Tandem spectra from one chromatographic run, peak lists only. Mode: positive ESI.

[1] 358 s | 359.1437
mass_to_charge: [217.1431, 201.1479, 191.0677, 180.0698, 179.0687, 164.0769, 163.0742, 150.0620, 149.0582, 122.0312, 121.0273, 113.0591, 106.0369, 105.0323]
relInt: [8, 10, 6, 8, 53, 10, 76, 6, 48, 5, 100, 4, 9, 91]

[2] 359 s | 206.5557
mass_to_charge: [197.0103, 178.9995, 168.9922, 165.9907, 160.9899, 150.9832, 147.0799, 117.0006, 106.0402, 105.0342, 95.0492, 95.0335, 79.0547, 77.0385]
relInt: [48, 41, 8, 8, 15, 24, 5, 7, 5, 100, 19, 6, 5, 14]

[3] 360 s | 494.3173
mass_to_charge: [476.1049, 475.1018, 389.0868, 371.0769, 335.0962, 334.0933, 285.0616, 267.0518, 215.0208, 197.0104, 184.0716, 150.0619, 149.0585, 105.0327]
relInt: [11, 32, 11, 13, 15, 100, 11, 7, 14, 8, 11, 9, 77, 49]

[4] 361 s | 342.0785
mass_to_charge: [283.0232, 238.9980, 230.9925, 212.9822, 195.0082, 176.9973, 168.9931, 163.0738, 150.9830, 150.0617, 149.0583, 106.0359, 105.0327, 95.0486]
relInt: [23, 21, 8, 19, 13, 5, 10, 11, 19, 6, 66, 8, 100, 7]

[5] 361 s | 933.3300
mass_to_charge: [660.2429, 639.2303, 638.2305, 637.2275, 623.2122, 622.2193, 621.2191, 620.2207, 619.2173, 470.0456, 469.0422, 451.0314]
relInt: [1, 1, 4, 12, 1, 2, 11, 36, 100, 2, 8, 1]

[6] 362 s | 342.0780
mass_to_charge: [283.0226, 265.0108, 238.9974, 230.9916, 212.9815, 195.0084, 168.9930, 163.0737, 150.9823, 150.0613, 149.0579, 106.0357, 105.0325, 95.0482]
relInt: [21, 5, 20, 7, 18, 10, 10, 10, 18, 5, 63, 8, 100, 7]

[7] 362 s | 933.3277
mass_to_charge: [660.2421, 639.2292, 638.2300, 637.2263, 623.2097, 622.2180, 621.2180, 620.2192, 619.2163, 470.0435, 469.0412, 451.0319]
relInt: [1, 1, 4, 11, 1, 2, 11, 35, 100, 2, 9, 2]

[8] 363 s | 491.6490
mass_to_charge: [476.1033, 475.0998, 389.0854, 371.0758, 335.0948, 334.0920, 285.0609, 267.0507, 215.0200, 197.0097, 178.9992, 150.0615, 149.0580, 105.0323]
relInt: [9, 30, 10, 14, 12, 100, 10, 6, 13, 7, 4, 7, 67, 43]

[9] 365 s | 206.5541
mass_to_charge: [202.0136, 198.0145, 197.0105, 178.9988, 168.9928, 160.9891, 150.9831, 116.9988, 107.0477, 106.0419, 105.0330, 95.0482, 77.0380]
relInt: [4, 4, 56, 27, 6, 11, 20, 4, 6, 5, 100, 21, 18]

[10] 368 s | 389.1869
mass_to_charge: [389.1888, 387.2063, 387.1738, 267.0507, 233.0741, 227.1252, 215.0181, 197.0070, 189.1083, 178.9971, 159.1160, 149.0569, 125.0934, 105.0331]
relInt: [100, 10, 7, 8, 83, 8, 9, 12, 8, 6, 7, 25, 10, 20]

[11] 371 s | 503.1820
mass_to_charge: [337.1215, 282.0780, 193.0822, 150.0603, 149.0571, 106.0352, 105.0318, 99.0431]
relInt: [2, 1, 5, 12, 100, 1, 12, 3]

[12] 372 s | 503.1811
mass_to_charge: [501.3247, 501.2758, 387.0684, 373.2190, 361.2653, 337.1212, 282.0782, 193.0827, 150.0601, 149.0568, 121.0261, 106.0342, 105.0315, 99.0423]
relInt: [2, 1, 1, 2, 2, 3, 5, 4, 11, 100, 1, 1, 14, 3]

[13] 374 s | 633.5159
mass_to_charge: [373.2194, 337.0988, 300.2541, 299.2507, 282.2465, 281.2412, 263.2328, 253.2464, 245.2216, 227.1225, 155.1404, 149.0557, 141.1251, 97.0995]
relInt: [18, 30, 15, 100, 15, 69, 42, 24, 14, 24, 22, 63, 21, 15]

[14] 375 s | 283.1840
mass_to_charge: [215.0183, 195.1347, 167.1388, 153.0884, 151.1450, 149.1295, 139.0721, 137.0938, 135.0776, 123.1142, 111.0774, 109.0986, 107.0831, 95.0839]
relInt: [30, 100, 61, 22, 77, 82, 52, 29, 54, 30, 36, 72, 40, 44]

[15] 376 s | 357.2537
mass_to_charge: [357.2528, 355.2765, 355.2426, 296.2548, 267.0638, 249.0573, 231.0454, 163.0718, 151.1094, 149.0560, 142.1562, 125.0973, 121.0978, 105.0311]
relInt: [100, 3, 1, 2, 1, 5, 2, 8, 1, 2, 1, 1, 1, 12]

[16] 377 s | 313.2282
mass_to_charge: [313.2282, 293.2032, 215.0174, 174.9865, 150.0600, 149.0565, 106.0346, 105.0312, 95.0473]
relInt: [17, 3, 1, 1, 6, 100, 2, 37, 1]

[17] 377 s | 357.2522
mass_to_charge: [357.2528, 355.2734, 285.0594, 267.0678, 267.0471, 249.0581, 231.0513, 215.0190, 192.9969, 174.9875, 163.0714, 149.0526, 142.1566, 105.0317]
relInt: [100, 4, 2, 3, 2, 12, 4, 2, 4, 3, 6, 2, 3, 8]

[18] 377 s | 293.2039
mass_to_charge: [293.2043, 285.0588, 267.0484, 249.0617, 247.0794, 215.0187, 197.0076, 192.9976, 178.9967, 174.9882, 160.9845, 151.1072, 105.0318, 95.0476]
relInt: [100, 9, 8, 16, 13, 42, 38, 18, 11, 11, 9, 14, 14, 9]

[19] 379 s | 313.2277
mass_to_charge: [313.2269, 294.2076, 293.2041, 275.1931, 249.0545, 215.0172, 192.9987, 150.0599, 149.0563, 106.0338, 105.0311]
relInt: [24, 1, 8, 1, 1, 1, 1, 6, 100, 2, 33]

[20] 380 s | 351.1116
mass_to_charge: [351.1109, 349.1978, 329.1931, 311.1823, 215.0153, 195.1165, 151.0929, 149.0574, 133.0823, 119.0455, 105.0303, 95.0462, 89.0574, 85.1006]
relInt: [100, 7, 4, 5, 9, 6, 7, 10, 12, 6, 8, 4, 16, 4]

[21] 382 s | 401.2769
mass_to_charge: [401.2767, 399.2972, 345.1351, 289.0706, 271.0621, 215.0151, 149.0558, 105.0314]
relInt: [100, 1, 4, 1, 1, 1, 1, 1]

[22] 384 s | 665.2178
mass_to_charge: [665.2107, 663.4103, 663.3098, 371.2032, 365.1284, 353.1179, 352.1146, 351.1101, 339.1013, 338.0994, 337.0954, 336.2131, 335.2073, 133.0822]
relInt: [2, 13, 2, 2, 2, 2, 23, 100, 2, 13, 81, 2, 6, 4]

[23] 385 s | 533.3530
mass_to_charge: [533.3527, 531.3492, 531.2820, 530.3398, 514.3464, 415.2660, 351.1343, 285.0593, 261.1042, 193.0779, 150.0603, 149.0555, 125.0929, 105.0305]
relInt: [100, 11, 2, 1, 1, 1, 1, 1, 1, 2, 1, 11, 1, 1]

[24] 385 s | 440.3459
mass_to_charge: [283.1629, 233.0709, 215.0142, 197.0103, 178.9964, 177.1040, 175.1486, 151.1072, 149.0553, 135.1130, 133.0828, 105.0315, 89.0576, 85.0981]
relInt: [38, 59, 24, 39, 21, 41, 24, 23, 93, 25, 64, 70, 100, 23]

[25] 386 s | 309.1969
mass_to_charge: [307.1806, 263.1938, 215.0156, 194.1199, 193.1165, 181.1163, 179.1012, 165.0865, 149.0544, 135.0770, 123.0413, 109.0641, 107.0841, 105.0319]
relInt: [7, 7, 8, 11, 65, 6, 10, 100, 14, 6, 9, 7, 11, 24]

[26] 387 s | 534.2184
mass_to_charge: [532.3524, 531.3499, 351.1332, 347.0993, 307.1088, 278.0718, 194.0837, 193.0798, 150.0593, 149.0556, 113.0560, 105.0302]
relInt: [1, 3, 3, 3, 1, 2, 1, 11, 10, 100, 3, 8]

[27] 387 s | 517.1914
mass_to_charge: [515.3568, 351.1338, 233.0716, 193.0807, 151.0614, 150.0587, 149.0556, 113.0572, 105.0309]
relInt: [2, 1, 1, 6, 1, 11, 100, 3, 12]

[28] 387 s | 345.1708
mass_to_charge: [345.1698, 290.1119, 289.1089, 285.0317, 233.0475, 228.9691, 215.0374, 210.9607, 176.9916, 164.0742, 163.0707, 149.0561, 106.0337, 105.0306]
relInt: [100, 9, 42, 2, 17, 3, 7, 2, 2, 4, 61, 2, 5, 66]

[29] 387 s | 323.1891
mass_to_charge: [211.0667, 155.0061, 137.9994, 136.9961, 109.0020, 105.0308]
relInt: [4, 14, 3, 100, 10, 1]

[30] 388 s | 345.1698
mass_to_charge: [345.1697, 290.1164, 289.1090, 233.0489, 228.9704, 215.0384, 164.0733, 163.0706, 149.0576, 133.0933, 109.0963, 106.0343, 105.0307, 95.0483]
relInt: [100, 6, 52, 12, 3, 6, 11, 88, 4, 3, 3, 5, 100, 3]

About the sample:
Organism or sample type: Homo sapiens
Mass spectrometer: maXis
Study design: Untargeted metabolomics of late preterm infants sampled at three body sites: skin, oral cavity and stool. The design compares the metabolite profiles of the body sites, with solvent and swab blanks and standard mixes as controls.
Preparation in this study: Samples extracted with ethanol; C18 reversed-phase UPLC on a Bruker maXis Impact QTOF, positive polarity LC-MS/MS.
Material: oral cavity swab
Clinical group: healthy late preterm infant
Method: C18 RP-UPLC maXis Impact positive mode
Tags: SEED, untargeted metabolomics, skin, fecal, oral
